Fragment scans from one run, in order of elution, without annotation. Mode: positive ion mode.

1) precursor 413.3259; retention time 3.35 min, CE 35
413.3249	999
405.0714	62
368.3166	181
366.2812	59
305.0527	65
284.2883	58
192.8118	71
154.1260	55
139.0884	59
130.0863	201
70.0651	159

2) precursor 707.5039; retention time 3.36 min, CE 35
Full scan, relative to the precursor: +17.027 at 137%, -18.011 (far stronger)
707.4993	999
689.4978	32
619.4214	102
533.3839	38
474.5006	23
420.2860	27
311.8635	21
263.0842	21
259.1720	19
89.8890	22
83.0619	21

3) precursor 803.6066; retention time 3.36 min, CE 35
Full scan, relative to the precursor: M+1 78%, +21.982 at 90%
524.4711	643
471.9963	736
323.2820	508
280.2085	535
239.0776	582
199.0967	545
186.1537	476
184.0733	999
107.9796	311
100.9275	361
96.0218	341
89.0595	403

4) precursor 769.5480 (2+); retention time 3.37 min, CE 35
1345.9508	69
1301.9395	72
1257.9041	96
1048.6527	87
916.5692	106
769.5471	165
761.0344	112
385.3688	126
353.2175	116
342.3444	73
341.3418	174
243.6533	70
243.1512	88
229.6520	84
221.1386	245
199.1258	113
177.1123	404
175.0964	69
173.4659	91
173.4567	410
134.0896	103
133.0860	999

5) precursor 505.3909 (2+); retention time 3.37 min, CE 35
816.6364	83
652.4114	96
635.3837	76
591.3583	102
564.3589	65
547.3340	131
503.3073	135
459.2809	110
362.7250	82
362.2234	248
341.3423	113
283.1758	85
243.1520	65
221.1386	348
199.1253	155
177.1123	509
173.4565	165
155.0990	81
147.3558	104
133.0859	999
124.0807	66
117.0910	86

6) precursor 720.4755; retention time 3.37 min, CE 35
720.4819	999
523.8073	61
511.4004	73
442.2543	72
184.0745	129
177.1135	67
133.0867	127
100.9507	69
89.0604	227
87.0444	92

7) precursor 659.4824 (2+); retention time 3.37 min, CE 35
1108.1445	122
651.4702	134
607.4919	243
589.4775	110
580.3040	104
559.3932	97
507.4052	476
496.3737	100
467.3728	511
411.3520	105
389.2278	101
313.2741	466
309.1912	113
221.1385	198
219.8830	96
213.9827	101
213.0164	98
177.1121	274
173.4659	209
173.4568	999
133.0858	897
117.0910	125

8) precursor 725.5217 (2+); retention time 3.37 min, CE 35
1257.9275	180
1213.8676	130
1165.2344	124
839.1640	120
725.5250	146
711.7487	131
687.2382	137
587.5927	117
484.4475	126
369.4437	102
341.3422	113
314.9145	105
305.4630	101
301.0963	100
265.1652	155
243.6232	100
221.1388	334
219.1242	110
177.1123	529
173.4630	999
173.4538	325
133.0859	843

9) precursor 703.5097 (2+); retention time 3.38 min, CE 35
1142.0292	100
964.8958	132
606.9921	108
535.4203	101
528.7787	108
512.5003	112
498.6369	99
476.3857	97
395.0543	96
385.3690	142
353.9002	98
341.3413	154
221.6391	123
221.1385	175
207.2075	102
199.1252	165
177.1123	476
173.4636	810
173.4540	467
148.4288	95
133.0860	999
131.0705	142

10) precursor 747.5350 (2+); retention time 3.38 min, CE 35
943.5563	140
773.0876	141
440.6635	139
430.4920	129
428.2684	133
384.8816	114
325.3729	117
258.0681	137
247.4169	114
230.6587	117
229.2623	122
221.1387	150
184.0738	149
177.1122	359
173.4633	643
173.4539	260
147.3801	168
147.3709	141
147.3604	330
147.3503	303
147.3407	175
133.0859	999

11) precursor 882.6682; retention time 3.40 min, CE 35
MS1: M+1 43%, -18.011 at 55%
836.0777	684
507.3681	844
453.2783	677
422.4504	659
380.0243	683
328.7196	818
293.2107	653
263.2389	725
236.9812	569
227.1275	999
207.7824	616
183.9271	633
153.1280	549
135.1169	578
134.0340	578
133.1008	562
133.0861	607
121.1016	681
107.0855	545
105.0699	772
95.0856	586
93.0699	524

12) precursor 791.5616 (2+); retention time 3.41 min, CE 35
1389.9850	67
1301.9252	70
1092.6677	124
1004.6259	65
783.5495	76
774.5648	112
385.3690	157
353.2171	83
341.3424	122
283.1761	83
265.1645	90
243.1517	77
229.6514	106
221.1385	290
199.1258	87
184.0736	134
177.1122	483
173.4588	377
147.3650	101
147.3548	172
134.0894	67
133.0859	999

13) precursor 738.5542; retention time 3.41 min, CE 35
455.8412	768
454.1642	859
378.9193	849
339.2908	999
328.3545	756
277.7148	879
224.7701	696
199.0306	629
160.8124	644
83.0854	447

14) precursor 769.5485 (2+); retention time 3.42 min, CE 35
1345.9535	124
1168.8550	142
1080.7950	120
1055.5356	104
1040.0071	105
769.5510	151
403.4326	110
328.3927	108
309.1918	106
266.5640	79
265.1653	106
221.1387	287
177.1123	417
177.1044	78
173.4580	795
172.6052	72
170.3639	94
164.1774	85
154.8441	79
135.3288	79
134.4865	81
133.0860	999

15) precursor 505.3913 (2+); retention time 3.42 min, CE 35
903.9244	111
652.4160	114
645.3765	95
600.6572	98
591.3586	163
557.7147	95
547.3337	228
503.3075	167
362.2479	112
362.2233	319
341.3420	161
297.2181	98
293.1336	93
245.0708	110
221.1388	444
199.1252	170
198.8873	104
177.1122	714
173.4612	877
133.0859	999
131.0706	115
102.0674	162

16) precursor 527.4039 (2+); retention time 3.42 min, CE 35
728.8967	102
704.1752	106
653.0255	111
510.4092	102
493.3899	511
379.8452	105
374.6627	105
339.2906	502
311.1837	96
231.9664	81
229.1434	308
206.0117	80
204.2736	77
200.1436	87
199.1258	86
177.1119	208
173.4597	999
164.6966	65
133.0859	659
127.5992	68
122.3745	64
109.1014	125

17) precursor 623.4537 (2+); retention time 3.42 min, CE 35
838.4672	169
751.7982	159
552.9622	199
538.6315	158
533.3392	175
531.6815	172
520.9481	159
449.2453	166
314.3668	182
288.7033	154
259.5149	183
221.1381	190
199.1258	168
177.1121	484
173.4648	507
173.4552	649
147.3777	160
147.3679	284
147.3585	563
147.3487	184
147.3386	216
133.0860	999

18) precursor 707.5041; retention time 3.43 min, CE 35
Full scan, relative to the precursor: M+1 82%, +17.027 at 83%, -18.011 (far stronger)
707.4988	999
619.4218	117
533.3845	25
380.1067	20
164.9764	21
144.1607	22
89.0600	29

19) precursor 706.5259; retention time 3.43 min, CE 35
685.3090	557
671.4966	583
580.2684	463
519.3698	769
511.0998	551
339.2922	642
223.0894	447
206.8518	507
89.0602	999
87.0444	834

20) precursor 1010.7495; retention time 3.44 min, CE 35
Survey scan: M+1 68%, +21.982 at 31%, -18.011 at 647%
999.1691	661
955.5242	660
811.2249	653
527.9700	590
519.9422	579
456.4077	517
349.2184	598
277.2174	999
277.0667	440
263.9679	506
151.8372	426
133.1017	506
133.0861	740
121.1012	512
119.0857	399
111.1032	356
107.0854	594

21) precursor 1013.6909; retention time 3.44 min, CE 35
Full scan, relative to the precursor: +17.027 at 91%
1013.6909	999
925.6031	57
733.1120	39
550.6343	29
240.7837	29
118.8998	25
114.0767	20

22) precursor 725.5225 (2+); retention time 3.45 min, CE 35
1362.3705	76
899.5416	97
792.2482	72
725.5266	190
598.1234	85
518.1743	78
476.8984	78
415.7922	76
401.8466	82
396.8216	79
385.3692	110
341.3430	160
332.0682	75
221.1389	227
201.2377	78
192.9407	70
177.1123	483
173.4610	999
167.1561	71
145.9627	65
133.0860	937
131.0701	132

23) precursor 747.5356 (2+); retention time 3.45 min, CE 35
1124.8269	92
1081.7991	98
1080.7994	85
1048.6527	81
917.5756	75
747.5411	368
739.5234	98
730.5374	118
385.3691	111
353.2191	122
341.3424	214
283.1756	87
265.1651	73
253.2901	89
221.1385	277
207.6387	76
184.0732	170
177.1123	459
175.0967	81
173.4607	686
134.0893	75
133.0859	999

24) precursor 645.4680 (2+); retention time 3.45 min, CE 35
1129.9930	72
872.5399	97
828.5203	104
645.4749	999
628.4708	75
529.7256	57
460.2838	94
364.2292	59
357.3380	87
353.2185	80
335.2191	64
265.1658	62
221.7227	70
221.5858	68
221.1385	221
199.1256	133
185.0304	58
177.1122	358
175.0965	77
173.4649	285
173.4554	410
133.0859	881

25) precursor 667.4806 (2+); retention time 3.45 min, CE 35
1096.7880	102
916.5695	130
899.5483	86
828.5192	112
632.4976	237
615.5005	175
546.8411	114
353.2701	92
353.2188	114
313.3096	118
309.1922	101
243.1519	86
221.1386	349
199.1256	200
177.1123	502
173.4641	279
173.4545	240
147.3821	107
147.3620	153
147.3524	161
147.3424	98
133.0859	999

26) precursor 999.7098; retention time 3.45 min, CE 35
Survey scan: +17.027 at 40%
999.7113	999
981.7063	35
937.2379	19
911.6262	64
869.5706	39
687.4861	27
671.4872	23
574.7903	18
464.5227	22
456.2972	19
394.7369	20
375.6827	18
268.7380	18
235.2839	15
202.7973	15
168.0415	16
149.1494	15
129.9117	13
127.0617	16
118.9718	13
111.0812	16
101.0875	12

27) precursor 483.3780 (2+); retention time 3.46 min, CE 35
591.3594	72
547.3336	119
503.3075	156
466.3833	211
459.2816	120
415.2546	64
340.7110	95
340.2106	202
284.1785	100
283.1755	171
265.1654	62
243.1515	81
221.1386	243
199.1255	155
177.1123	475
173.4666	65
173.4573	282
155.0992	116
134.0893	66
133.0860	999
102.0675	60
97.1013	76

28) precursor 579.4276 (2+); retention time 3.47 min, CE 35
965.7142	77
876.6541	74
785.4907	61
723.4350	65
607.0381	57
601.2524	54
571.4152	62
507.9716	67
407.4043	51
397.2450	57
353.2184	66
339.9651	49
313.3098	75
265.1647	49
243.1516	78
221.1384	210
199.1258	69
185.9284	53
177.1122	379
173.4594	999
133.0858	716
117.0912	52

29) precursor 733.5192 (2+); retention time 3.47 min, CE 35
1451.3176	105
1313.6962	107
1244.6630	122
1230.8643	122
1053.7692	111
1011.4039	105
918.5717	113
525.6385	111
357.3366	119
313.3110	165
309.1906	131
221.6414	126
221.1387	310
199.1254	129
177.1123	455
173.4597	755
147.3784	119
147.3680	159
147.3576	364
147.3488	125
147.3376	112
133.0858	999

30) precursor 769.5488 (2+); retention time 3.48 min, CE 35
1344.9530	77
1301.9321	62
1257.9037	83
1256.8949	64
1168.8501	69
1092.6744	82
1048.6512	61
872.5417	63
769.5466	223
761.5376	83
761.0361	82
385.3689	86
353.2188	84
341.3419	145
283.1750	83
265.1657	76
229.6516	90
221.1386	345
177.1122	460
175.0964	90
173.4602	414
133.0859	999

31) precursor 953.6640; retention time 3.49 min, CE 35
953.6747	999
473.7337	18
414.9650	15
349.0682	14
296.0992	15
293.2137	15
261.2661	13
177.1124	13
173.0728	11
133.0859	32
127.1597	9
109.8608	9
105.9660	19
105.9628	13
100.9434	8

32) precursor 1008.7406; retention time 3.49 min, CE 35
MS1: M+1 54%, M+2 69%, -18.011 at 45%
992.7243	810
929.0660	591
898.8280	628
764.8744	670
699.4037	500
560.6895	522
517.4304	483
435.8773	629
277.2169	772
259.0559	466
184.1850	439
183.1510	413
177.1122	484
158.0383	401
149.0656	411
143.0858	369
133.0861	999
118.8409	324
109.1012	344
106.1191	314

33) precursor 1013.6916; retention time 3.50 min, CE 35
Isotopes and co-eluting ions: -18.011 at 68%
1013.6924	999
995.6892	68
925.5964	55
879.9202	40
637.1198	37
330.0024	40
249.1075	38
236.9904	32
209.9402	32
114.9921	22

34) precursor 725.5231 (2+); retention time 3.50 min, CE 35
916.9301	108
669.4504	101
493.9654	89
341.3414	108
309.1897	103
296.0287	81
221.1388	178
200.0676	91
199.6924	90
182.3550	86
177.1123	380
173.4622	999
164.7401	90
155.2154	69
140.9395	72
139.0363	81
133.0859	881
131.0699	159

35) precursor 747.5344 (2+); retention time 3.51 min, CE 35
1169.8792	102
831.7344	102
817.5143	107
366.2513	81
271.5411	81
249.5823	75
221.1389	125
218.3540	78
212.1052	78
211.4336	81
203.0068	74
184.0735	90
177.1124	361
173.4612	999
173.1741	76
170.6059	76
162.8857	74
161.1164	89
155.0300	73
133.0860	604

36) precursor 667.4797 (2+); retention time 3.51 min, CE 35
988.8451	76
918.5549	80
918.4509	74
918.0486	73
840.5332	74
632.4992	173
615.5014	97
557.9055	72
526.3055	72
358.3402	73
357.3354	88
354.4258	65
313.3101	91
265.2500	62
254.4123	59
252.6661	66
221.1384	113
212.7056	59
177.1122	272
173.4578	999
161.6878	60
133.0859	561

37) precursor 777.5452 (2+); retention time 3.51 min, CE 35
1204.7932	160
1184.8336	187
928.8958	154
905.0939	159
564.6913	154
491.1068	179
478.4583	150
387.5554	138
357.3361	171
322.0410	135
224.8646	137
184.0736	202
177.1122	569
173.4613	944
147.3826	149
147.3742	196
147.3630	282
147.3536	369
147.3437	182
147.3343	148
134.0895	160
133.0859	999

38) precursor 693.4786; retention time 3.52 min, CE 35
693.4736	999
613.8967	74
612.4691	85
475.0715	74
388.2259	79
185.0734	74
167.9342	76
101.0862	74
89.0598	159

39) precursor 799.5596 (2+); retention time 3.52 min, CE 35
1317.9305	91
1313.8086	85
1141.8281	72
1140.8226	101
1004.6195	92
799.5598	576
791.5463	139
787.9093	73
467.3729	73
397.2459	82
357.3380	89
313.3107	162
309.1921	89
283.1759	105
243.1513	101
221.1387	321
199.1253	141
184.0734	210
177.1122	542
173.4589	776
155.0993	93
133.0859	999

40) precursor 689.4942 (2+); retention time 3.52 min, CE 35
691.5145	999

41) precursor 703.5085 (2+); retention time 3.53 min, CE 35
1212.8771	284
1169.8489	161
917.5825	172
872.5395	165
431.0870	199
385.3680	226
373.1001	390
371.1018	402
361.0271	175
360.0312	199
359.0305	231
357.0684	401
356.0704	205
355.0707	330
353.2185	164
285.0097	206
265.1648	205
221.1385	516
177.1125	510
173.4648	771
173.4552	999
133.0859	989

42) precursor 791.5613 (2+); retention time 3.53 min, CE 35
791.5694	363
757.8225	81
438.3242	80
395.9064	85
309.1918	115
238.6757	80
222.9870	75
206.5290	76
186.6866	68
184.0736	370
177.1122	103
173.4607	999
158.9459	65
142.7733	58
133.0860	404

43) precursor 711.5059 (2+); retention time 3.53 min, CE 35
1404.2500	137
958.3985	110
925.3660	113
920.6960	133
854.6516	128
844.1838	117
711.5012	269
650.2321	140
441.2675	129
379.9484	110
339.2882	138
313.3099	188
267.5854	112
265.1646	141
221.1389	292
199.1260	170
184.7473	111
184.0631	115
177.1122	554
173.4627	999
173.4537	295
133.0859	838

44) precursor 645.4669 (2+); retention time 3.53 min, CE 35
1108.8192	64
1096.8004	65
1052.7629	77
964.7127	75
767.4617	77
645.4736	999
637.4604	66
567.1898	61
313.3103	81
303.3289	68
243.4335	61
221.6409	66
221.1391	140
210.0602	67
177.1123	229
173.4654	120
173.4560	291
147.3698	114
147.3595	215
147.3500	103
133.0859	544
117.0909	66

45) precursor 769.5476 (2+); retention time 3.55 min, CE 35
1383.6498	149
971.9200	135
576.9507	128
530.9265	122
415.9955	112
393.8706	131
376.7488	120
323.3384	113
300.0919	104
289.5383	124
287.5405	103
268.8742	109
227.7475	100
221.1390	185
214.2389	106
208.1403	107
177.1122	382
173.4570	999
163.0634	93
154.4386	91
139.6913	96
133.0860	772

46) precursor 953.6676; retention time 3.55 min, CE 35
953.6729	999
907.6467	30
592.3511	35
396.4712	30
341.9319	26
135.1168	21
133.0860	61
109.1014	18

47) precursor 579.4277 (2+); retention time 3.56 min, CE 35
1076.4569	61
977.5681	66
696.4397	75
652.4142	97
621.5409	78
461.7506	63
450.2763	88
337.8318	62
313.3107	134
283.1744	83
280.7322	61
276.5301	64
269.9977	62
265.1648	85
243.1520	85
221.1387	232
199.1254	153
177.1123	392
173.4644	447
173.4547	433
133.0860	999
117.0910	156

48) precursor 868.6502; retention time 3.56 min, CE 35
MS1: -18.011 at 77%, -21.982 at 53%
868.6483	909
809.5955	516
787.6090	862
769.5956	835
742.0740	586
742.0026	581
521.3833	808
507.3698	607
491.3745	835
292.8452	500
227.1286	980
221.2300	434
216.2020	474
178.1353	364
163.1120	428
143.8242	362
119.8899	364
109.1010	927
97.1010	384
95.0855	999
93.0698	499
91.0543	461

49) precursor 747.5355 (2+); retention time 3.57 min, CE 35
1256.8967	86
1212.8827	81
1124.8203	65
739.5242	125
730.5364	87
520.2939	56
518.4001	62
480.8824	58
397.2437	67
385.3693	67
353.2171	80
341.3423	133
309.1915	64
283.1750	89
265.1650	99
221.1385	308
199.1255	88
184.0731	84
177.1121	547
173.4600	602
133.0859	999
131.0706	57

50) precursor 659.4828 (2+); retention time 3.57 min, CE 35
1301.3340	47
1085.7484	54
1076.7841	45
987.4256	53
849.1670	48
662.4700	999
627.4628	130
593.1069	52
295.7702	47
284.5271	44
275.4573	42
199.6559	42
182.8744	36
173.4646	166
173.4549	180
171.7386	35
147.3740	52
147.3640	90
147.3541	142
147.3440	50
147.3344	45
133.0861	73

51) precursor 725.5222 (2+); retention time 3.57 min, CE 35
1257.8984	89
1168.8506	80
1124.8274	101
961.5932	82
960.5891	79
899.5383	85
872.5399	85
725.5236	113
717.5113	120
717.0081	97
385.3677	99
353.2175	138
342.3439	73
341.3423	103
283.1762	87
243.1516	75
221.1387	271
199.1257	118
177.1123	498
173.4640	375
173.4544	313
133.0859	999

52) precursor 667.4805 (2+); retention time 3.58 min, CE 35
1140.8219	77
1053.7675	82
1052.7679	75
828.5177	126
659.4707	92
658.9659	81
632.4979	155
615.4987	140
614.4828	76
357.3368	73
353.2173	84
339.2901	73
313.3103	175
309.1899	118
265.1645	113
243.1516	107
229.6516	69
221.1385	382
199.1253	187
177.1123	415
173.4616	528
133.0860	999

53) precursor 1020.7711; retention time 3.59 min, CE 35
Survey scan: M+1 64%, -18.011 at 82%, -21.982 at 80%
982.7279	662
812.0386	677
806.6514	539
703.4785	656
477.3959	688
389.2549	678
333.9206	999
275.1998	800
171.7962	445
152.0490	529
109.1012	440
99.9451	439

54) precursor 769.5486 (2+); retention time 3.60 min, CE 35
1169.8420	117
1080.7917	77
993.7456	77
769.5456	103
761.5330	125
526.2680	60
391.9286	56
385.3689	154
375.2789	59
353.2174	69
341.3422	120
283.1766	73
265.6055	57
265.1643	84
229.6523	56
221.1385	196
199.1257	100
177.1122	335
175.0969	75
173.4635	594
173.4542	324
133.0859	999

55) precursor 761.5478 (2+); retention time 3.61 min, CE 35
1489.4545	99
1478.0460	113
1450.9513	96
1279.1917	78
1054.0673	81
1019.9711	79
992.9459	85
701.4525	79
621.1636	81
492.8876	79
355.0717	118
177.1120	146
174.4694	70
173.4578	999
165.5088	62
133.0859	184

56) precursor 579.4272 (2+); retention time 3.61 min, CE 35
920.6901	77
841.1616	64
784.4924	93
723.4390	67
679.4088	80
677.9358	74
378.9130	62
357.3375	99
353.2187	64
313.3110	95
309.1918	85
278.0585	67
265.1649	100
221.1386	214
199.1252	119
177.1123	561
173.4650	279
173.4554	454
134.0894	87
133.0860	999
131.0704	94
117.0910	171

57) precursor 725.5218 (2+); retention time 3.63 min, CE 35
1027.8829	98
828.5091	91
820.9478	105
717.0116	137
641.0763	94
542.7217	99
533.2557	99
324.1247	97
199.1259	192
177.1124	383
173.4661	164
173.4570	999
161.1996	94
150.1636	80
146.6471	71
138.1172	68
133.0859	620
127.7508	62
124.7519	64

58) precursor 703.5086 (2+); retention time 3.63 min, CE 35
1124.8221	178
705.2043	101
621.4434	104
420.2364	105
390.2258	88
366.3597	98
353.2178	112
341.3422	133
321.7681	92
296.8338	115
251.6658	92
221.1385	412
203.2509	84
199.1251	109
198.9839	85
197.2155	87
191.7909	87
177.1123	463
173.4660	194
173.4568	999
155.0996	84
133.0859	760

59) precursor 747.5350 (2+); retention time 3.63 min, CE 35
1257.8997	89
1163.2516	96
1070.5640	79
828.5198	96
800.6673	79
739.5173	91
666.5978	89
500.6725	75
429.4492	74
341.3408	175
306.8174	75
277.1730	72
243.1528	88
221.6400	86
221.1387	243
206.9855	76
184.0737	83
177.1124	400
173.4614	999
168.3749	75
161.1175	72
133.0860	977

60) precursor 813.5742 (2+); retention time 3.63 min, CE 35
1536.3492	102
813.5674	293
353.1138	86
309.1911	77
274.4955	82
254.6217	86
221.1384	159
208.1821	79
178.1733	68
177.1123	274
175.0968	93
173.4599	999
170.1178	79
166.1257	85
159.7526	68
143.6833	65
138.0744	54

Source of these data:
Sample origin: Homo sapiens
Acquired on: Obitrap ID-X Tribrid
Material: tibial bone
Decomposition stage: Fresh
Method: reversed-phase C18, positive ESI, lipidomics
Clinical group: deceased body donor
Time: 2-10 days (fresh, pre-placement)
Study: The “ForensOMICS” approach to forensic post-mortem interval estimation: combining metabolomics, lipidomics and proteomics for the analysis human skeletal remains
